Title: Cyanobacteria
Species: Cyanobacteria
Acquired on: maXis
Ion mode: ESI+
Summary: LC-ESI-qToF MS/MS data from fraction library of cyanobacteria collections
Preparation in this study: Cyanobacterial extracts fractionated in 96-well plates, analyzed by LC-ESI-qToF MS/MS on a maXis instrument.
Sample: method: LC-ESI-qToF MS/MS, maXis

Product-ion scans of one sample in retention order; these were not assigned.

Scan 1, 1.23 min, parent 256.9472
102.928 9
105.071 11
113.045 8
126.947 10
132.959 20
134.955 25
136.952 14
149.938 8
162.976 9
176.947 10
176.969 11
178.946 100
189.156 8
190.181 8
196.954 18
215.035 9
217.984 9
218.928 10
219.090 8
219.214 11
238.227 10
240.151 9

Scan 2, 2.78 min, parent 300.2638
97.018 57
97.996 52
133.104 49
157.089 47
161.090 48
162.973 84
163.120 53
208.087 49
219.007 48
220.102 71
223.946 50
233.140 47
236.155 47
251.001 52
251.143 49
280.106 74
281.100 53
282.072 100
282.111 74
283.117 48
283.141 53
298.115 96

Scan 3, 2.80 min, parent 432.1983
116.050 70
141.134 91
161.007 73
175.057 74
176.012 79
195.132 73
199.099 89
203.090 74
204.078 70
206.002 71
248.124 77
249.113 71
300.774 74
331.152 70
333.179 95
335.181 94
336.191 82
343.968 73
357.182 94
363.173 100
418.203 73
430.213 86

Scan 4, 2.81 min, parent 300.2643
95.048 36
123.119 34
125.057 33
138.021 33
140.143 35
152.051 46
152.076 42
164.042 34
179.966 34
181.059 37
216.081 34
219.892 34
237.055 34
239.077 45
240.062 44
254.130 36
259.004 39
282.089 34
282.115 54
283.086 41
298.118 100
298.245 37

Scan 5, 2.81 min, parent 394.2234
50.980 9
141.072 9
152.049 12
157.104 8
167.053 9
176.115 8
179.088 9
207.118 9
207.138 10
223.029 9
285.142 9
313.082 9
313.132 9
344.205 17
355.082 9
356.133 9
358.216 35
359.225 11
363.222 13
376.229 100
377.232 9
392.222 23

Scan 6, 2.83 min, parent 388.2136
101.044 34
105.070 40
107.084 35
123.013 38
134.104 38
143.068 36
145.132 40
149.024 41
157.100 37
174.034 35
178.067 56
205.146 38
240.111 60
258.101 35
259.010 34
287.132 35
299.067 40
300.777 38
311.035 36
370.212 44
381.082 39
386.215 100

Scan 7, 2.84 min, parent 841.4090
209.075 6
311.081 6
339.101 6
370.237 10
386.087 6
406.158 5
414.203 8
417.227 6
420.681 6
430.198 8
432.219 100
432.296 6
433.223 60
434.171 9
434.217 18
446.236 6
447.235 6
476.211 6
481.109 6
514.209 6
725.289 6
763.406 5

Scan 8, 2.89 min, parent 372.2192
128.977 54
138.979 53
149.042 71
171.100 55
174.079 62
181.024 55
209.121 88
210.141 54
222.102 79
241.086 53
272.914 72
277.086 62
291.192 58
294.206 55
295.991 54
298.173 53
304.179 54
315.094 58
335.158 54
342.190 82
348.159 53
370.196 100

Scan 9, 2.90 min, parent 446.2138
101.050 55
140.093 57
159.075 49
186.137 45
199.096 51
202.050 50
224.084 59
231.101 50
241.126 46
250.059 49
251.095 45
255.092 47
261.074 51
271.105 49
271.161 54
318.169 86
367.151 49
428.215 47
428.264 74
431.203 75
442.101 46
444.216 100

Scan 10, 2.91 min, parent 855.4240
173.100 6
188.999 6
275.164 6
390.212 6
414.202 7
416.214 12
428.220 8
430.223 9
432.122 6
432.164 7
432.217 100
433.217 28
434.219 13
446.153 7
446.232 97
447.236 34
448.224 17
454.240 6
460.223 6
464.223 6
497.055 6
582.463 6

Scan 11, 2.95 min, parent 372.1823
95.050 77
153.054 77
156.033 83
161.098 83
168.073 78
169.099 85
192.107 87
193.029 78
195.084 73
195.112 83
207.110 75
211.112 87
232.921 77
238.078 75
243.084 78
276.209 75
283.213 78
353.217 93
354.119 77
355.187 98
370.118 93
370.660 100

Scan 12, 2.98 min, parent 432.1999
107.049 47
117.069 53
139.023 52
140.055 45
141.070 43
143.087 43
151.081 47
161.060 45
197.102 43
208.076 46
232.077 48
279.178 57
279.225 49
315.193 48
319.240 46
374.240 46
376.222 46
400.247 49
412.283 44
415.201 54
418.205 46
430.205 100
